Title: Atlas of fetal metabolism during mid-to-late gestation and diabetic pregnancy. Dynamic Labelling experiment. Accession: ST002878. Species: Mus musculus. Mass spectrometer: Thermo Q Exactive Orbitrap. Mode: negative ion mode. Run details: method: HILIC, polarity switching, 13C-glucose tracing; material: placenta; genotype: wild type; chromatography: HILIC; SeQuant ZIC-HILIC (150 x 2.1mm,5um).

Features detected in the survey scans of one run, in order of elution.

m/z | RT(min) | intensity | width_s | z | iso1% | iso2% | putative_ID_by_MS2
299.024 | 6.96 | 1.1e6 | 13 | 1 | 5 | - |
177.039 | 6.96 | 1.0e6 | 13 | - | - | - |
389.119 | 6.96 | 7.9e5 | 13 | - | - | - |
377.001 | 6.96 | 7.9e5 | 13 | 1 | 14 | - |
382.103 | 6.96 | 5.4e5 | 13 | - | - | - |
201.070 | 6.96 | 5.3e5 | 13 | 1 | 9 | - |
198.060 | 6.96 | 4.3e5 | 13 | - | - | - |
298.028 | 6.96 | 2.7e5 | 13 | - | - | - |
331.071 | 7.01 | 2.0e6 | 16 | 1 | 12 | 3 |
288.119 | 7.01 | 5.3e5 | 16 | 1 | 13 | - |
176.043 | 7.01 | 4.8e5 | 13 | - | - | - |
272.088 | 7.01 | 4.1e5 | 16 | - | - | - |
154.061 | 7.06 | 1.8e7 | 12 | 1 | 6 | - |
215.032 | 7.06 | 1.3e6 | 16 | 1 | 19 | 32 |
165.039 | 7.06 | 1.1e6 | 16 | - | - | - |
221.052 | 7.06 | 4.6e5 | 16 | - | - | - |
137.034 | 7.06 | 3.5e5 | 12 | - | - | - |
113.023 | 7.06 | 3.3e5 | 34 | 1 | 15 | 10 |
94.979 | 7.11 | 2.2e6 | 135 | - | - | - |
367.104 | 7.11 | 1.8e6 | 15 | 1 | 34 | 22 |
130.050 | 7.11 | 1.7e6 | 12 | 1 | 5 | - |
242.079 | 7.11 | 7.8e5 | 15 | - | - | - |
366.108 | 7.11 | 5.0e5 | 15 | - | - | - |
277.058 | 7.11 | 3.8e5 | 12 | - | - | - |
171.005 | 7.16 | 1.4e7 | 15 | 1 | 3 | 1 |
88.039 | 7.16 | 1.2e7 | 12 | 1 | 5 | 2 |
256.095 | 7.16 | 3.5e6 | 15 | 1 | 8 | - |
318.095 | 7.16 | 2.8e6 | 15 | 1 | 10 | - |
197.021 | 7.16 | 2.7e6 | 15 | 1 | 5 | - |
373.124 | 7.16 | 1.3e6 | 18 | 1 | 18 | 12 |
91.049 | 7.16 | 1.2e6 | 9 | - | - | - |
130.061 | 7.16 | 1.1e6 | 15 | - | - | - |
387.164 | 7.16 | 9.1e5 | 12 | - | - | - |
231.098 | 7.16 | 6.3e5 | 15 | 1 | 10 | - |
226.047 | 7.16 | 6.0e5 | 15 | - | - | - |
152.994 | 7.16 | 4.0e5 | 15 | - | - | - |
370.114 | 7.16 | 3.3e5 | 15 | 1 | 35 | - |
372.130 | 7.16 | 2.9e5 | 18 | - | - | - |
304.070 | 7.16 | 2.7e5 | 15 | - | - | - |
222.061 | 7.16 | 2.5e5 | 12 | - | - | - |
381.109 | 7.21 | 3.6e6 | 15 | 1 | 10 | - |
124.001 | 7.21 | 1.2e6 | 15 | - | - | - |
124.000 | 7.21 | 4.2e5 | 18 | - | - | - |
316.033 | 7.21 | 3.3e5 | 15 | - | - | - |
506.123 | 7.21 | 2.9e5 | 12 | - | - | - |
123.998 | 7.21 | 2.9e5 | 15 | - | - | - |
631.138 | 7.21 | 2.8e5 | 12 | - | - | - |
124.006 | 7.26 | 2.2e8 | 15 | 1 | 0 | 5 |
249.021 | 7.26 | 4.7e6 | 15 | 1 | 3 | 9 |
125.009 | 7.26 | 4.6e6 | 15 | - | - | - |
79.956 | 7.26 | 1.5e6 | 15 | - | - | - |
125.005 | 7.26 | 1.5e6 | 15 | - | - | - |
125.016 | 7.26 | 1.1e6 | 15 | 1 | 7 | - |
125.003 | 7.26 | 6.1e5 | 15 | - | - | - |
106.979 | 7.26 | 3.8e5 | 15 | - | - | - |
98.006 | 7.26 | 3.4e5 | 15 | - | - | - |
353.095 | 7.26 | 2.9e5 | 12 | - | - | - |
499.050 | 7.31 | 1.0e6 | 15 | 1 | 13 | 17 |
363.073 | 7.31 | 8.9e5 | 13 | 1 | 26 | - |
112.050 | 7.31 | 5.7e5 | 25 | - | - | - |
749.078 | 7.31 | 5.3e5 | 15 | - | - | - |
874.093 | 7.31 | 4.8e5 | 13 | - | - | - |
624.064 | 7.31 | 4.7e5 | 15 | - | - | - |
374.035 | 7.31 | 4.0e5 | 15 | 1 | 19 | - |
369.093 | 7.31 | 3.4e5 | 13 | - | - | - |
175.023 | 7.36 | 2.7e7 | 16 | 1 | 6 | 1 |
115.002 | 7.36 | 2.7e6 | 16 | 1 | 4 | - |
271.003 | 7.36 | 2.3e6 | 16 | 1 | 4 | 9 |
300.039 | 7.36 | 1.2e6 | 16 | - | - | - |
359.041 | 7.36 | 1.2e6 | 13 | - | - | - |
174.016 | 7.36 | 6.8e5 | 19 | - | - | - |
79.956 | 7.36 | 6.0e5 | 22 | - | - | - |
432.128 | 7.36 | 4.1e5 | 19 | 1 | 30 | 21 |
521.031 | 7.36 | 4.1e5 | 13 | - | - | - |
356.975 | 7.36 | 3.0e5 | 10 | - | - | - |
121.028 | 7.42 | 5.5e5 | 20 | 1 | 7 | - |
241.011 | 7.42 | 4.3e5 | 23 | 1 | 15 | - |
335.094 | 7.42 | 4.1e5 | 34 | - | - | - |
417.999 | 7.42 | 2.9e5 | 10 | - | - | - |
379.067 | 7.42 | 2.8e5 | 16 | 1 | 13 | - |
145.060 | 7.47 | 1.5e7 | 16 | 1 | 12 | 10 |
195.050 | 7.47 | 7.3e6 | 19 | 1 | 7 | 1 |
127.050 | 7.47 | 1.8e6 | 16 | 1 | 11 | 7 |
128.034 | 7.47 | 1.1e6 | 20 | 1 | 10 | 8 |
292.058 | 7.47 | 7.8e5 | 13 | 1 | 14 | 10 |
313.112 | 7.47 | 6.4e5 | 13 | - | - | - |
165.018 | 7.47 | 5.6e5 | 20 | 1 | 7 | - |
307.114 | 7.47 | 3.9e5 | 22 | 1 | 28 | 20 |
148.071 | 7.47 | 3.1e5 | 16 | - | - | - |
493.051 | 7.47 | 2.8e5 | 13 | - | - | - |
131.045 | 7.53 | 1.3e6 | 16 | 1 | 5 | - |
167.042 | 7.53 | 7.0e5 | 16 | - | - | - |
471.069 | 7.53 | 4.3e5 | 16 | 1 | 14 | - |
377.001 | 7.53 | 3.9e5 | 22 | 1 | 13 | - |
196.027 | 7.53 | 3.8e5 | 16 | - | - | - |
514.105 | 7.53 | 3.2e5 | 13 | - | - | - |
113.034 | 7.53 | 3.2e5 | 19 | - | - | - |
267.071 | 7.53 | 2.9e5 | 16 | - | - | - |
346.055 | 7.58 | 1.2e7 | 16 | 1 | 11 | 3 |
376.100 | 7.58 | 6.4e5 | 13 | 1 | 22 | 11 |
299.024 | 7.58 | 4.3e5 | 22 | - | - | - |
368.036 | 7.58 | 3.4e5 | 16 | 1 | 12 | - |
693.116 | 7.58 | 2.8e5 | 13 | - | - | - |
424.032 | 7.58 | 2.5e5 | 13 | - | - | - |
540.052 | 7.64 | 2.7e6 | 16 | 1 | 19 | 7 |
662.100 | 7.64 | 2.7e6 | 16 | 1 | 25 | 9 |
671.154 | 7.69 | 3.4e5 | 13 | - | - | - |
218.066 | 7.69 | 3.0e5 | 19 | 1 | 17 | - |
449.107 | 7.69 | 2.4e5 | 22 | 1 | 13 | - |
611.159 | 7.74 | 6.2e6 | 16 | 1 | 33 | 16 |
617.179 | 7.74 | 2.2e6 | 16 | 1 | 16 | 6 |
116.034 | 7.74 | 6.7e5 | 23 | 1 | 5 | - |
649.193 | 7.74 | 5.7e5 | 16 | 1 | 24 | - |
236.077 | 7.74 | 4.8e5 | 26 | 1 | 10 | - |
573.126 | 7.74 | 4.6e5 | 19 | 1 | 47 | 24 |
308.041 | 7.74 | 3.8e5 | 16 | 1 | 24 | - |
579.146 | 7.74 | 3.6e5 | 16 | 1 | 25 | - |
324.093 | 7.79 | 1.1e7 | 23 | 1 | 12 | 2 |
292.080 | 7.79 | 6.8e6 | 22 | 1 | 2 | 5 |
168.023 | 7.79 | 2.3e6 | 22 | 1 | 2 | 4 |
289.070 | 7.79 | 1.4e6 | 22 | 1 | 22 | 5 |
595.108 | 7.79 | 2.4e5 | 19 | 1 | 43 | 25 |
286.059 | 7.85 | 1.8e7 | 22 | 1 | 20 | 11 |
166.017 | 7.85 | 7.0e6 | 22 | 1 | 8 | 4 |
291.076 | 7.85 | 6.0e5 | 22 | - | - | - |
161.044 | 7.85 | 5.4e5 | 16 | - | - | - |
104.034 | 7.85 | 4.1e5 | 16 | - | - | - |
144.065 | 7.85 | 3.3e5 | 16 | - | - | - |
188.055 | 7.90 | 3.9e6 | 16 | 1 | 12 | 8 |
231.061 | 7.90 | 6.1e5 | 16 | - | - | - |
74.023 | 7.90 | 4.8e5 | 19 | - | - | - |
539.148 | 7.90 | 3.5e5 | 13 | - | - | - |
455.094 | 7.90 | 3.0e5 | 13 | - | - | - |
214.048 | 7.95 | 8.7e6 | 16 | 1 | 5 | 1 |
128.034 | 7.95 | 7.7e6 | 16 | 1 | 15 | 12 |
102.055 | 7.95 | 4.9e6 | 10 | - | - | - |
149.055 | 7.95 | 1.0e6 | 16 | - | - | - |
78.958 | 7.95 | 8.7e5 | 10 | - | - | - |
261.072 | 7.95 | 8.6e5 | 16 | 1 | 10 | - |
383.083 | 7.95 | 3.3e5 | 13 | 1 | 23 | - |
307.114 | 7.95 | 3.2e5 | 16 | - | - | - |
139.006 | 7.95 | 2.9e5 | 45 | - | - | - |
146.051 | 7.95 | 2.5e5 | 16 | - | - | - |
308.098 | 7.95 | 2.4e5 | 13 | - | - | - |
146.044 | 8.01 | 3.4e7 | 16 | 1 | 16 | 14 |
110.984 | 8.01 | 2.2e6 | 16 | - | - | - |
103.058 | 8.01 | 9.8e5 | 16 | - | - | - |
188.961 | 8.01 | 9.1e5 | 13 | - | - | - |
315.080 | 8.01 | 8.0e5 | 16 | 1 | 32 | - |
266.939 | 8.01 | 7.8e5 | 13 | - | - | - |
168.026 | 8.01 | 7.6e5 | 19 | 1 | 17 | 13 |
267.071 | 8.01 | 7.0e5 | 16 | 1 | 10 | - |
280.020 | 8.01 | 5.5e5 | 13 | - | - | - |
348.022 | 8.01 | 2.7e5 | 13 | - | - | - |
453.100 | 8.01 | 2.5e5 | 16 | - | - | - |
317.087 | 8.01 | 2.4e5 | 16 | 1 | 31 | - |
131.081 | 8.06 | 9.9e5 | 16 | - | - | - |
194.905 | 8.06 | 7.5e5 | 13 | - | - | - |
174.087 | 8.06 | 4.3e5 | 13 | - | - | - |
115.002 | 8.06 | 2.7e5 | 9 | - | - | - |
247.093 | 8.06 | 2.5e5 | 13 | - | - | - |
87.007 | 8.11 | 5.7e5 | 48 | - | - | - |
301.064 | 8.11 | 3.7e5 | 13 | - | - | - |
135.039 | 8.11 | 2.9e5 | 10 | 1 | 18 | - |
132.029 | 8.16 | 1.5e7 | 19 | 1 | 16 | 10 |
88.039 | 8.16 | 1.6e6 | 19 | 1 | 10 | 4 |
160.060 | 8.16 | 3.0e5 | 16 | - | - | - |
174.039 | 8.22 | 2.2e7 | 19 | 1 | 7 | 1 |
130.050 | 8.22 | 2.4e6 | 19 | 1 | 5 | - |
96.968 | 8.22 | 2.0e6 | 19 | - | - | - |
334.125 | 8.22 | 1.4e6 | 16 | 1 | 13 | 2 |
182.058 | 8.22 | 1.2e6 | 19 | 1 | 5 | - |
115.002 | 8.22 | 1.2e6 | 16 | 1 | 10 | 5 |
114.018 | 8.22 | 1.1e6 | 16 | 1 | 8 | 3 |
287.049 | 8.22 | 6.2e5 | 13 | - | - | - |
154.011 | 8.22 | 5.3e5 | 16 | 1 | 16 | 9 |
156.029 | 8.22 | 4.6e5 | 19 | 1 | 7 | - |
134.046 | 8.22 | 4.4e5 | 22 | - | - | - |
247.039 | 8.22 | 3.8e5 | 22 | 1 | 18 | 6 |
244.058 | 8.22 | 3.5e5 | 19 | - | - | - |
116.927 | 8.27 | 4.7e5 | 13 | - | - | - |
236.077 | 8.27 | 2.6e5 | 16 | - | - | - |
273.038 | 8.32 | 7.7e6 | 19 | 1 | 8 | 2 |
300.048 | 8.32 | 1.1e6 | 13 | 1 | 10 | 2 |
191.019 | 8.32 | 9.4e5 | 48 | - | - | - |
295.019 | 8.37 | 2.9e5 | 16 | - | - | - |
298.023 | 8.43 | 4.2e5 | 36 | 1 | 9 | - |
174.015 | 8.43 | 3.4e5 | 16 | - | - | - |
112.039 | 8.48 | 2.4e6 | 16 | 1 | 11 | 6 |
171.005 | 8.48 | 2.2e6 | 16 | 1 | 7 | 4 |
190.017 | 8.48 | 1.0e6 | 16 | - | - | - |
115.049 | 8.48 | 6.3e5 | 16 | - | - | - |
274.104 | 8.48 | 5.6e5 | 16 | 1 | 20 | - |
229.011 | 8.48 | 5.2e5 | 16 | 1 | 7 | - |
558.063 | 8.48 | 3.2e5 | 13 | 1 | 20 | - |
172.957 | 8.48 | 3.0e5 | 23 | - | - | - |
193.027 | 8.48 | 2.4e5 | 16 | - | - | - |
487.099 | 8.54 | 2.2e6 | 16 | 1 | 15 | - |
428.025 | 8.54 | 2.1e6 | 16 | 1 | 13 | 3 |
509.080 | 8.54 | 3.8e5 | 16 | - | - | - |
323.028 | 8.59 | 3.8e6 | 17 | 1 | 12 | 3 |
89.023 | 8.59 | 9.7e5 | 20 | 1 | 9 | 4 |
258.038 | 8.59 | 4.9e5 | 16 | - | - | - |
429.057 | 8.59 | 3.0e5 | 16 | 1 | 13 | - |
92.033 | 8.59 | 2.4e5 | 16 | - | - | - |
147.029 | 8.65 | 3.0e6 | 16 | 1 | 8 | 5 |
129.018 | 8.65 | 1.3e6 | 20 | 1 | 9 | - |
117.018 | 8.65 | 9.9e5 | 16 | 1 | 14 | 12 |
168.989 | 8.65 | 3.8e5 | 16 | - | - | - |
328.980 | 8.65 | 3.0e5 | 16 | - | - | - |
606.073 | 8.70 | 3.3e7 | 13 | 1 | 24 | 10 |
426.021 | 8.70 | 8.4e6 | 13 | 1 | 12 | - |
94.979 | 8.70 | 2.2e6 | 102 | - | - | - |
612.093 | 8.70 | 1.4e6 | 13 | 1 | 17 | 12 |
628.054 | 8.70 | 1.2e6 | 13 | 1 | 22 | 9 |
302.533 | 8.70 | 9.3e5 | 13 | 2 | 20 | - |
210.028 | 8.70 | 7.2e5 | 16 | 1 | 5 | - |
611.089 | 8.70 | 4.7e5 | 13 | - | - | - |
448.003 | 8.70 | 4.6e5 | 16 | - | - | - |
684.050 | 8.70 | 2.8e5 | 13 | - | - | - |
194.905 | 8.76 | 6.8e5 | 16 | - | - | - |
273.038 | 8.76 | 6.7e5 | 13 | 1 | 12 | - |
243.027 | 8.76 | 2.7e5 | 16 | - | - | - |
202.071 | 8.76 | 2.6e5 | 20 | - | - | - |
613.138 | 8.81 | 4.7e6 | 13 | 1 | 24 | 7 |
170.996 | 8.81 | 5.0e5 | 49 | - | - | - |
322.043 | 8.81 | 3.7e5 | 16 | 1 | 10 | - |
139.006 | 8.81 | 3.7e5 | 36 | - | - | - |
307.150 | 8.81 | 3.7e5 | 20 | 1 | 22 | 12 |
118.050 | 8.81 | 3.3e5 | 17 | - | - | - |
179.055 | 8.86 | 5.8e6 | 13 | 1 | 7 | 1 |
361.006 | 8.86 | 1.1e6 | 13 | 1 | 13 | - |
367.104 | 8.86 | 1.1e6 | 13 | - | - | - |
229.011 | 8.86 | 9.5e5 | 19 | 1 | 9 | 7 |
193.034 | 8.86 | 8.6e5 | 13 | - | - | - |
161.044 | 8.86 | 7.3e5 | 17 | 1 | 5 | - |
124.006 | 8.86 | 6.4e5 | 20 | - | - | - |
101.023 | 8.86 | 5.2e5 | 16 | - | - | - |
145.013 | 8.86 | 5.2e5 | 16 | - | - | - |
320.074 | 8.86 | 3.7e5 | 13 | - | - | - |
342.056 | 8.86 | 2.8e5 | 13 | - | - | - |
360.010 | 8.86 | 2.7e5 | 13 | - | - | - |
140.010 | 8.92 | 1.7e7 | 16 | 1 | 2 | 1 |
78.958 | 8.92 | 2.9e6 | 30 | - | - | - |
281.030 | 8.92 | 2.1e6 | 16 | 1 | 10 | 34 |
303.012 | 8.92 | 2.1e6 | 16 | 1 | 5 | - |
217.988 | 8.92 | 1.4e6 | 19 | - | - | - |
295.966 | 8.92 | 7.8e5 | 16 | - | - | - |
444.031 | 8.92 | 6.9e5 | 13 | - | - | - |
340.997 | 8.92 | 6.0e5 | 16 | 1 | 4 | - |
644.179 | 8.92 | 5.9e5 | 16 | 1 | 25 | - |
233.077 | 8.92 | 5.5e5 | 16 | 1 | 10 | - |
351.099 | 8.92 | 3.9e5 | 19 | - | - | - |
466.012 | 8.92 | 3.5e5 | 16 | - | - | - |
347.039 | 8.97 | 8.4e5 | 16 | 1 | 17 | 11 |
333.058 | 9.03 | 6.3e6 | 13 | 1 | 10 | 2 |
274.140 | 9.03 | 1.5e6 | 13 | 1 | 11 | - |
219.061 | 9.03 | 3.1e5 | 17 | - | - | - |
259.970 | 9.08 | 6.4e5 | 17 | - | - | - |
237.988 | 9.08 | 6.1e5 | 13 | - | - | - |
234.913 | 9.08 | 4.1e5 | 10 | - | - | - |
105.018 | 9.08 | 2.9e5 | 17 | - | - | - |
194.945 | 9.14 | 1.3e6 | 20 | - | - | - |
176.935 | 9.14 | 1.0e6 | 20 | - | - | - |
254.913 | 9.14 | 4.7e5 | 26 | - | - | - |
236.902 | 9.14 | 4.6e5 | 26 | - | - | - |
322.044 | 9.14 | 3.6e5 | 17 | - | - | - |
96.968 | 9.20 | 5.1e6 | 13 | - | - | - |
259.022 | 9.20 | 1.6e6 | 23 | 1 | 16 | 9 |
216.927 | 9.20 | 5.9e5 | 26 | - | - | - |
314.905 | 9.20 | 3.2e5 | 16 | - | - | - |
265.042 | 9.20 | 2.9e5 | 20 | - | - | - |
308.057 | 9.20 | 2.6e5 | 33 | - | - | - |
262.032 | 9.20 | 2.5e5 | 23 | 1 | 23 | 15 |
133.013 | 9.25 | 3.2e7 | 16 | - | - | - |
115.002 | 9.25 | 7.3e6 | 16 | - | - | - |
134.016 | 9.25 | 6.2e6 | 16 | 1 | 4 | 22 |
135.020 | 9.25 | 4.1e6 | 16 | 1 | 15 | 4 |
116.006 | 9.25 | 1.4e6 | 16 | - | - | - |
117.009 | 9.25 | 8.9e5 | 13 | - | - | - |
275.021 | 9.25 | 4.0e5 | 13 | - | - | - |
71.012 | 9.25 | 2.7e5 | 16 | - | - | - |
118.012 | 9.25 | 2.6e5 | 16 | 1 | 16 | - |
445.052 | 9.31 | 1.5e6 | 13 | 1 | 13 | - |
236.987 | 9.31 | 2.4e5 | 30 | - | - | - |
314.964 | 9.31 | 2.4e5 | 23 | 1 | 19 | 12 |
629.133 | 9.36 | 6.6e5 | 13 | 1 | 24 | - |
560.139 | 9.36 | 6.3e5 | 13 | 1 | 20 | - |
168.989 | 9.36 | 4.4e5 | 13 | - | - | - |
289.032 | 9.42 | 1.5e6 | 16 | 1 | 28 | 18 |
135.028 | 9.47 | 1.2e7 | 29 | 1 | 5 | 1 |
96.968 | 9.47 | 2.5e6 | 47 | - | - | - |
207.014 | 9.47 | 1.4e6 | 20 | 1 | 7 | - |
423.021 | 9.47 | 4.1e5 | 16 | 1 | 12 | - |
307.150 | 9.47 | 3.0e5 | 16 | 1 | 23 | - |
314.018 | 9.53 | 1.8e6 | 20 | 1 | 8 | 4 |
404.013 | 9.53 | 7.5e5 | 16 | - | - | - |
242.033 | 9.53 | 4.0e5 | 20 | - | - | - |
124.006 | 9.58 | 1.3e7 | 16 | 1 | 2 | 4 |
505.987 | 9.58 | 1.0e7 | 16 | 1 | 12 | 4 |
195.991 | 9.58 | 9.1e6 | 16 | 1 | 4 | 4 |
152.001 | 9.58 | 6.7e6 | 16 | 1 | 3 | 4 |
527.969 | 9.58 | 8.0e5 | 16 | 1 | 11 | 4 |
426.021 | 9.58 | 7.9e5 | 16 | 1 | 11 | - |
665.213 | 9.58 | 6.7e5 | 23 | 1 | 27 | 9 |
625.946 | 9.58 | 3.6e5 | 16 | 1 | 13 | - |
565.046 | 9.63 | 1.1e7 | 13 | 1 | 30 | 17 |
571.066 | 9.63 | 2.3e6 | 13 | 1 | 12 | 5 |
568.056 | 9.63 | 1.9e6 | 13 | 1 | 32 | 22 |
241.011 | 9.63 | 1.3e6 | 16 | 1 | 6 | - |
482.101 | 9.63 | 1.0e6 | 16 | 1 | 19 | 7 |
587.028 | 9.63 | 3.9e5 | 13 | 1 | 30 | 16 |
402.994 | 9.68 | 2.0e6 | 13 | 1 | 12 | 4 |
230.996 | 9.68 | 3.0e5 | 20 | 1 | 10 | - |
362.050 | 9.74 | 1.9e6 | 13 | 1 | 11 | - |
132.029 | 9.74 | 3.4e5 | 17 | - | - | - |
174.946 | 9.79 | 6.6e5 | 34 | - | - | - |
234.913 | 9.79 | 4.3e5 | 34 | - | - | - |
252.924 | 9.79 | 2.4e5 | 34 | - | - | - |
259.022 | 9.85 | 3.6e6 | 17 | 1 | 15 | 8 |
425.080 | 9.85 | 1.1e6 | 14 | 1 | 14 | - |
317.098 | 9.85 | 2.8e5 | 14 | - | - | - |
336.999 | 9.85 | 2.7e5 | 17 | - | - | - |
265.042 | 9.91 | 4.6e5 | 17 | - | - | - |
262.032 | 9.91 | 3.6e5 | 17 | - | - | - |
262.962 | 9.91 | 3.4e5 | 14 | - | - | - |
254.981 | 9.97 | 5.5e5 | 20 | 1 | 7 | 4 |
275.088 | 10.02 | 6.5e5 | 14 | 1 | 21 | 16 |
139.006 | 10.02 | 3.2e5 | 37 | - | - | - |
184.985 | 10.08 | 1.7e6 | 24 | 1 | 8 | 4 |
303.083 | 10.08 | 7.8e5 | 14 | - | - | - |
285.072 | 10.08 | 5.0e5 | 14 | - | - | - |
172.957 | 10.08 | 4.9e5 | 31 | - | - | - |
226.941 | 10.08 | 4.3e5 | 14 | - | - | - |
187.995 | 10.08 | 4.2e5 | 24 | - | - | - |
154.946 | 10.08 | 3.6e5 | 31 | - | - | - |
146.045 | 10.14 | 3.1e6 | 14 | 1 | 5 | - |
128.034 | 10.14 | 8.1e5 | 14 | 1 | 5 | - |
190.035 | 10.14 | 4.3e5 | 14 | - | - | - |
102.055 | 10.14 | 4.0e5 | 14 | - | - | - |
88.987 | 10.20 | 8.5e5 | 10 | 1 | 7 | - |
194.905 | 10.20 | 8.2e5 | 38 | - | - | - |
165.039 | 10.20 | 6.0e5 | 14 | - | - | - |
313.003 | 10.20 | 4.5e5 | 17 | 1 | 7 | - |
289.067 | 10.20 | 3.1e5 | 14 | - | - | - |
271.057 | 10.20 | 3.1e5 | 14 | - | - | - |
116.927 | 10.25 | 5.6e5 | 17 | - | - | - |
88.987 | 10.31 | 3.0e6 | 10 | 1 | 2 | - |
288.949 | 10.31 | 1.6e6 | 17 | - | - | - |
210.971 | 10.31 | 7.4e5 | 17 | - | - | - |
110.969 | 10.31 | 4.6e5 | 13 | - | - | - |
200.964 | 10.31 | 3.4e5 | 13 | - | - | - |
270.939 | 10.31 | 3.1e5 | 17 | - | - | - |
96.959 | 10.37 | 1.1e6 | 21 | - | - | - |
287.953 | 10.37 | 3.8e5 | 17 | - | - | - |
366.926 | 10.37 | 3.3e5 | 17 | 1 | 18 | 8 |
588.073 | 10.42 | 5.3e5 | 13 | 1 | 19 | - |
138.969 | 10.42 | 2.8e5 | 13 | - | - | - |
353.003 | 10.42 | 2.5e5 | 13 | - | - | - |
96.959 | 10.48 | 1.3e7 | 13 | - | - | - |
174.936 | 10.48 | 1.3e6 | 16 | - | - | - |
194.926 | 10.48 | 1.1e6 | 10 | - | - | - |
216.908 | 10.48 | 8.6e5 | 13 | - | - | - |
98.954 | 10.48 | 7.3e5 | 16 | - | - | - |
166.974 | 10.48 | 7.1e5 | 13 | - | - | - |
118.941 | 10.48 | 5.1e5 | 20 | - | - | - |
535.083 | 10.48 | 4.6e5 | 13 | 2 | 35 | - |
611.143 | 10.53 | 1.7e7 | 13 | 1 | 26 | 10 |
709.110 | 10.53 | 2.6e6 | 13 | 1 | 27 | 17 | C38H22FN6O4S2-
305.068 | 10.53 | 2.5e6 | 13 | 2 | 26 | - |
252.914 | 10.53 | 1.3e6 | 13 | - | - | - |
731.093 | 10.53 | 6.7e5 | 13 | 1 | 27 | - |
482.960 | 10.59 | 1.6e6 | 13 | 1 | 12 | 5 |
633.125 | 10.59 | 1.5e6 | 17 | 1 | 25 | 9 |
655.107 | 10.59 | 3.6e5 | 17 | 1 | 24 | 11 |
261.072 | 10.64 | 7.1e5 | 13 | - | - | - |
247.056 | 10.64 | 3.8e5 | 13 | - | - | - |
139.006 | 10.64 | 3.0e5 | 16 | - | - | - |
554.122 | 10.64 | 3.0e5 | 13 | - | - | - |
229.046 | 10.64 | 2.9e5 | 13 | - | - | - |
442.016 | 10.70 | 5.5e5 | 16 | 1 | 11 | - |
129.018 | 10.75 | 8.7e5 | 13 | - | - | - |
85.028 | 10.75 | 3.2e5 | 16 | - | - | - |
336.015 | 10.75 | 2.8e5 | 13 | - | - | - |
130.021 | 10.75 | 2.5e5 | 16 | - | - | - |
94.979 | 10.81 | 1.9e6 | 53 | - | - | - |
173.008 | 10.81 | 8.0e5 | 20 | - | - | - |
191.019 | 10.86 | 2.4e7 | 19 | 1 | 24 | 22 |
111.007 | 10.86 | 4.7e6 | 19 | - | - | - |
112.011 | 10.86 | 1.5e6 | 19 | - | - | - |
194.029 | 10.86 | 1.4e6 | 19 | - | - | - |
113.014 | 10.86 | 8.0e5 | 16 | - | - | - |
294.993 | 10.86 | 6.9e5 | 22 | 1 | 21 | 23 |
87.007 | 10.86 | 4.9e5 | 19 | - | - | - |
195.032 | 10.86 | 4.4e5 | 19 | 1 | 24 | - |
640.138 | 10.86 | 3.9e5 | 16 | 1 | 24 | 7 |
372.969 | 10.86 | 3.2e5 | 19 | 1 | 26 | 23 |
604.068 | 10.97 | 1.7e6 | 13 | 1 | 28 | 14 |
626.050 | 10.97 | 3.2e5 | 13 | 1 | 32 | - |
610.088 | 10.97 | 3.2e5 | 13 | - | - | - |
